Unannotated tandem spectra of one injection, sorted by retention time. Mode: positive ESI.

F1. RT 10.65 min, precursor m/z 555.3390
105.066 292
111.010 292
135.114 329
197.119 609
231.138 341
257.247 341
271.091 378
271.209 292
287.946 475
324.205 305
337.118 487
357.138 500
360.227 305
360.940 329
361.237 365
396.312 317
410.310 512
421.255 341
429.212 999
439.303 292
447.389 426
449.251 329
453.278 292
457.130 268
497.298 329
497.426 268
497.820 292
538.325 329

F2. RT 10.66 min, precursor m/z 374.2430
103.018 94
105.075 145
108.089 157
162.134 286
163.149 172
206.038 106
216.179 90
234.207 110
237.749 90
272.163 110
300.189 341
300.201 239
301.194 122
301.206 114
318.207 619
319.215 188
328.251 257
328.261 329
328.276 298
333.223 129
333.237 260
334.229 161
351.138 114
356.255 999
356.265 406
357.243 225
357.260 270
357.277 237

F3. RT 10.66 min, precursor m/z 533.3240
117.086 420
211.016 739
235.084 622
260.132 406
261.203 449
291.155 622
292.163 536
295.155 478
347.209 420
363.247 492
375.244 869
386.894 463
391.261 739
415.238 695
416.295 594
417.260 406
432.184 608
439.245 435
471.953 710
474.317 999
475.321 594
476.303 724
492.280 594
493.237 780
493.277 639
493.295 536
515.342 753
517.855 478

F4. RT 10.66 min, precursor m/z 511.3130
73.068 738
107.085 912
123.081 586
131.066 695
133.081 868
182.122 738
197.072 608
209.130 608
223.159 868
265.102 521
285.139 760
287.130 847
312.292 999
312.311 716
335.213 586
339.207 934
339.988 564
367.225 630
391.215 521
411.336 586
417.299 543
419.316 521
433.132 608
434.150 586
446.908 543
470.167 521
472.222 521
494.415 521

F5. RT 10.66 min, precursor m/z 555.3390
89.059 817
93.072 545
98.984 590
173.084 636
174.026 545
179.113 545
237.112 795
256.267 545
270.112 681
275.902 545
324.238 568
336.091 636
349.263 590
370.910 568
397.059 999
399.152 749
404.270 568
417.293 590
436.426 863
458.234 545
494.353 636
497.236 568
509.355 795
510.316 590
511.380 568
515.318 568
534.813 795
537.462 568

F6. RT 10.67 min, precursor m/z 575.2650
193.119 801
205.160 449
217.124 425
237.123 717
321.119 692
427.282 510
439.271 534
455.332 999
470.336 692
475.337 498
494.112 425
515.362 558
516.317 449
534.290 486
535.301 643

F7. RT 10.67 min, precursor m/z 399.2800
81.070 292
95.082 207
95.089 292
109.099 188
109.107 640
110.102 264
111.040 433
123.124 207
133.065 188
139.032 245
147.000 188
155.094 226
156.101 226
167.056 226
169.038 198
173.132 235
184.891 207
203.102 245
210.058 198
246.142 207
261.151 999
268.091 207
301.138 207
301.187 226
319.228 367
352.384 198
359.236 282
382.395 226

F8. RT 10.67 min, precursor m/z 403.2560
98.029 359
119.089 452
120.092 425
123.047 678
123.119 319
124.122 359
150.034 452
161.084 465
173.052 279
179.104 319
189.133 465
209.018 319
236.128 332
281.126 770
284.271 837
316.329 319
341.238 452
345.249 385
346.243 558
358.180 492
362.298 664
363.039 319
363.273 492
363.286 411
366.409 372
385.019 412
385.204 458
403.260 999

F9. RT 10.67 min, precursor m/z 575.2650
109.102 624
194.089 524
307.235 574
333.894 999
391.248 474
405.255 649
455.346 474
518.342 487

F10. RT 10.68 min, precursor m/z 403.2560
95.088 890
108.059 327
111.119 454
149.100 999
151.117 381
154.087 381
165.157 363
176.038 381
176.150 345
191.877 472
203.106 509
215.080 581
221.110 418
235.136 436
261.184 363
265.193 545
267.116 636
277.147 490
317.037 381
324.152 345
335.199 418
345.234 908
362.184 509
363.042 490
363.145 345
363.277 345
363.291 763
385.291 836

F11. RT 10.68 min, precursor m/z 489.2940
79.061 178
117.089 142
123.086 136
137.063 339
177.088 228
177.115 157
193.073 346
207.134 168
233.111 136
261.153 173
275.175 142
295.788 430
331.932 189
359.221 189
371.250 142
373.252 378
398.790 719
414.748 142
429.259 497
429.273 269
429.296 142
431.274 157
431.321 215
432.276 157
449.216 152
459.292 173
472.307 142
489.287 999

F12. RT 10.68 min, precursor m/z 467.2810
83.086 580
89.061 809
109.107 302
117.099 966
118.092 302
123.122 640
127.110 302
133.081 749
133.096 399
151.161 302
170.046 302
176.985 362
177.111 362
223.100 568
238.144 290
295.202 507
314.283 362
369.250 302
384.068 495
385.166 999
385.181 873
385.859 664
386.176 809
419.940 302
421.225 519
427.197 290
439.302 375
450.307 459

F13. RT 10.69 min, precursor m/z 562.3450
81.069 373
117.089 388
137.055 492
149.023 418
195.243 373
233.186 567
236.175 552
259.173 388
264.142 775
267.278 418
280.220 358
284.230 358
291.022 582
301.077 507
319.190 418
333.253 999
337.226 432
377.270 462
391.235 716
406.303 447
446.335 373
458.251 895
459.348 462
474.776 492
475.378 462
503.316 403
503.349 537
521.323 373

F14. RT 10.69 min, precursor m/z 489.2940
103.012 190
120.042 197
135.120 267
157.184 190
195.035 190
203.099 274
203.109 253
207.102 183
219.132 197
245.061 274
276.139 239
277.193 211
279.153 197
302.971 190
322.217 190
331.258 190
407.186 317
411.311 183
419.237 211
429.260 478
430.254 232
445.357 239
453.251 197
453.310 211
471.221 197
471.348 260
472.330 999
474.337 394

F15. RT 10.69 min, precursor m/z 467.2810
89.067 129
111.088 137
112.119 237
133.084 500
137.134 170
144.091 166
147.125 158
165.129 154
189.054 141
207.143 116
283.170 162
283.185 137
326.205 177
337.285 121
371.226 129
378.259 121
385.175 999
397.901 195
404.321 274
408.295 253
413.361 216
418.075 116
419.258 162
421.384 253
426.235 204
427.198 150
448.198 349
449.303 125

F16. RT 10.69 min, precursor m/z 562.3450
98.104 701
104.068 388
119.117 820
123.048 582
123.076 582
142.169 686
161.133 373
206.175 776
225.112 477
245.159 492
267.170 403
300.136 373
303.279 656
363.280 552
369.352 373
376.380 984
379.252 701
387.299 999
391.245 582
393.270 582
401.270 537
423.327 373
449.357 507
462.351 626
492.124 626
499.415 626
503.331 418
512.299 433

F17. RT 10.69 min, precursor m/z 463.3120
111.123 243
123.038 234
175.138 280
220.101 205
229.166 560
236.183 504
253.939 317
261.249 215
262.166 280
265.142 205
289.139 224
291.228 243
295.148 205
301.216 308
319.195 336
327.238 215
347.242 205
375.320 551
389.238 224
389.311 560
403.310 383
405.329 439
417.321 336
421.216 374
433.248 243
445.328 999
446.227 280
447.304 252

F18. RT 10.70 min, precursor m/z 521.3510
119.093 26
175.073 37
225.167 26
255.100 38
255.125 61
267.163 35
305.113 58
308.229 36
312.218 45
328.932 28
349.231 26
361.075 43
363.202 43
399.125 43
399.137 40
439.157 39
447.346 42
457.182 28
460.340 28
461.255 35
461.353 58
480.279 58
486.297 32
494.248 35
499.225 28
503.321 26
511.522 31
521.347 999

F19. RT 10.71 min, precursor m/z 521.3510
133.091 64
151.126 100
192.159 102
193.083 50
193.111 67
245.162 42
247.248 44
253.017 53
291.219 44
353.307 45
356.095 47
378.880 71
401.164 42
415.110 52
417.283 41
421.335 60
435.315 96
439.294 41
440.158 97
440.178 41
447.360 42
457.163 47
458.317 195
461.370 69
481.296 53
498.306 97
503.429 42
521.351 999

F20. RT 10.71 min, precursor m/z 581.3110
81.072 108
166.094 136
179.110 72
181.088 108
185.043 111
195.102 150
221.141 92
227.080 69
230.087 67
235.099 83
371.124 67
391.293 106
394.359 75
421.287 64
426.394 69
435.271 999
435.299 206
436.264 138
436.282 208
471.178 122
475.290 97
493.335 100
508.338 92
521.371 83
540.261 67
544.438 75
563.384 78
564.293 72

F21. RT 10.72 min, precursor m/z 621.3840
113.017 416
189.078 400
193.083 516
250.186 433
251.120 416
269.135 766
294.257 416
336.241 466
343.179 483
345.185 516
405.265 466
407.168 533
441.229 500
451.267 566
472.253 583
489.351 416
493.215 400
503.275 416
507.310 483
521.369 400
575.324 450
576.292 433
587.268 500
592.870 999
592.923 416
603.378 433
604.524 566
604.829 600

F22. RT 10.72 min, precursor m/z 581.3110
110.077 90
111.044 133
143.069 156
169.046 93
205.122 100
287.258 86
291.238 90
293.171 100
297.124 129
299.182 86
319.089 96
335.261 83
353.109 174
353.123 317
379.166 103
384.160 90
413.290 176
435.231 80
435.272 999
436.276 438
449.289 176
455.108 149
464.467 173
500.940 119
503.408 100
511.344 272
541.326 122
557.296 80

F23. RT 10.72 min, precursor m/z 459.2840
109.100 438
123.041 386
123.080 824
165.042 456
168.139 543
179.069 456
202.161 491
203.112 999
223.140 491
247.167 368
255.061 508
269.109 350
286.097 350
303.236 718
312.298 403
328.837 631
347.254 403
350.239 438
357.134 368
378.221 438
401.270 789
401.303 789
402.273 473
418.287 701
419.043 578
419.085 368
419.258 368
441.103 438

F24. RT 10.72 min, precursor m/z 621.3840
109.102 460
153.099 460
165.095 637
184.081 442
196.116 495
207.066 495
223.092 478
249.148 990
253.094 548
279.084 442
287.249 442
294.157 584
305.120 531
310.348 460
349.254 424
349.280 814
370.811 584
391.271 460
408.295 442
448.274 442
449.131 531
464.229 478
464.343 531
490.393 460
539.718 637
540.033 707
563.840 672
581.380 999

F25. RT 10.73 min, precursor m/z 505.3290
97.061 284
145.100 321
194.984 358
203.109 530
210.076 333
263.002 604
271.076 296
274.142 308
279.193 432
305.249 345
323.245 308
333.156 308
337.211 555
357.242 333
375.271 383
377.243 308
381.833 419
400.332 505
400.989 555
410.238 345
413.287 999
417.293 345
433.229 691
434.329 382
443.268 308
451.323 321
465.266 592
487.245 530

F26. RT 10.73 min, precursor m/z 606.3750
105.073 506
165.093 451
201.161 534
202.868 342
211.057 342
221.121 712
229.128 465
245.223 342
253.196 397
266.115 465
306.216 411
321.123 356
333.167 451
387.278 479
402.280 383
404.959 520
408.213 397
419.311 465
424.255 451
436.840 342
484.124 411
491.342 493
505.273 383
505.370 506
533.351 534
547.363 657
566.332 999
598.049 356

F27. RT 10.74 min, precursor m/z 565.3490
89.060 405
140.041 324
193.197 338
207.108 634
256.999 378
261.153 297
265.113 405
283.191 311
287.204 324
292.197 365
295.153 932
335.203 324
336.194 527
339.136 365
342.235 999
355.937 324
377.261 446
399.218 297
415.328 311
417.259 527
433.225 297
493.324 716
493.371 446
499.311 311
505.334 688
507.333 446
520.352 311
547.519 311

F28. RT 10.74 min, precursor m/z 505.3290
109.101 191
133.101 283
140.113 475
193.084 275
207.130 216
215.140 999
233.134 291
237.115 358
250.149 325
251.017 266
263.052 583
283.019 200
319.238 275
344.035 208
346.285 225
353.158 191
358.164 233
380.915 216
383.112 200
389.119 208
390.254 191
446.286 358
451.238 391
462.404 233
464.312 366
471.353 200
471.383 216
487.344 216

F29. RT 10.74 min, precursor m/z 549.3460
89.059 53
109.109 53
123.038 46
137.059 87
194.130 60
201.138 69
261.146 83
262.084 42
279.148 47
283.128 44
291.165 65
303.851 49
349.160 51
373.278 58
391.277 55
417.276 46
420.299 58
423.336 67
427.032 65
473.268 53
477.301 44
483.274 49
484.102 53
489.317 44
490.366 49
508.248 58
531.501 60
549.340 999

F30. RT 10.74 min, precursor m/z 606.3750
161.137 599
203.061 821
261.171 533
269.143 844
273.070 688
347.246 644
351.210 555
373.233 844
379.003 666
406.436 599
435.318 599
461.343 644
479.279 821
484.000 755
507.295 599
507.368 733
519.311 599
525.646 777
546.408 821
565.279 577
566.279 955
578.001 555
583.373 999
584.395 666
587.445 688
588.883 666
589.415 622
595.853 577

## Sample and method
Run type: blank
Study: CoverCrop RootExudates LCMS/MS DDA
Tags: cover crops
